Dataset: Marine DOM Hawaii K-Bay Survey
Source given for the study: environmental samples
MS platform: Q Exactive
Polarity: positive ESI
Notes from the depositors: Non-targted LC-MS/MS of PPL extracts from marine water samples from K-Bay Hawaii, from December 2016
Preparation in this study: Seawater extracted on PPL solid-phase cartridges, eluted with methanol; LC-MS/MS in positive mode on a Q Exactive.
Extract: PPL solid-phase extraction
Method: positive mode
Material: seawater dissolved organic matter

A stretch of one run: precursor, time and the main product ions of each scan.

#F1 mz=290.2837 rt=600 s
m/z	Relative intensity
109.1013	1
121.0885	1
134.0963	1
135.1042	1
171.1166	1
203.0887	1
245.1900	1
273.1848	1
290.2838	100

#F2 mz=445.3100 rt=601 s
m/z	Relative intensity
81.0702	6
95.0854	5
107.0855	5
109.1013	6
119.0856	5
133.1014	5
236.1495	6
409.2231	8
430.0931	7
445.3143	100

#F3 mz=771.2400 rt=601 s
m/z	Relative intensity
401.1431	5
643.3303	100
644.3333	44
771.2417	18

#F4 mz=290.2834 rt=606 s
m/z	Relative intensity
233.1537	3
249.1848	100
290.2838	73

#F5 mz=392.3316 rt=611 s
m/z	Relative intensity
81.0701	1
95.0855	1
101.0710	1
119.0854	1
133.1010	1
149.0237	1
185.1173	1
248.9769	1
333.2027	2
392.3315	100

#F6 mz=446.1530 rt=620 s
m/z	Relative intensity
318.2403	100
319.1873	8
319.2433	27

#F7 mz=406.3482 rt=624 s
m/z	Relative intensity
95.0856	3
171.1378	2
199.1326	3
293.1355	3
294.1388	4
327.2503	6
406.3470	100

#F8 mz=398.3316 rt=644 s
m/z	Relative intensity
83.0842	3
101.0945	4
199.0730	13
299.1616	5
357.1473	100
358.1505	31

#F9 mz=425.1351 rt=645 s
m/z	Relative intensity
89.0597	3
174.1276	4
207.0624	4
281.1351	10
309.1318	3
357.1473	100
358.1505	27
365.1936	35
366.1966	8

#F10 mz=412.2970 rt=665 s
m/z	Relative intensity
85.1013	3
117.0546	14
255.1223	5
371.1630	19
372.1660	4
374.3035	5
376.3188	100
377.3223	31
412.2954	7

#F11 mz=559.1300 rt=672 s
m/z	Relative intensity
81.0703	1
90.9766	2
95.0857	1
107.0856	1
109.1015	1
121.1010	1
131.0490	1
218.9202	1
221.1335	1
559.1318	100

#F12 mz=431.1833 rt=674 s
m/z	Relative intensity
90.9768	59
156.1385	4
158.9643	40
210.0927	8
226.9517	35
243.0722	11
244.0798	6
252.1680	4
367.2390	5
431.1837	100
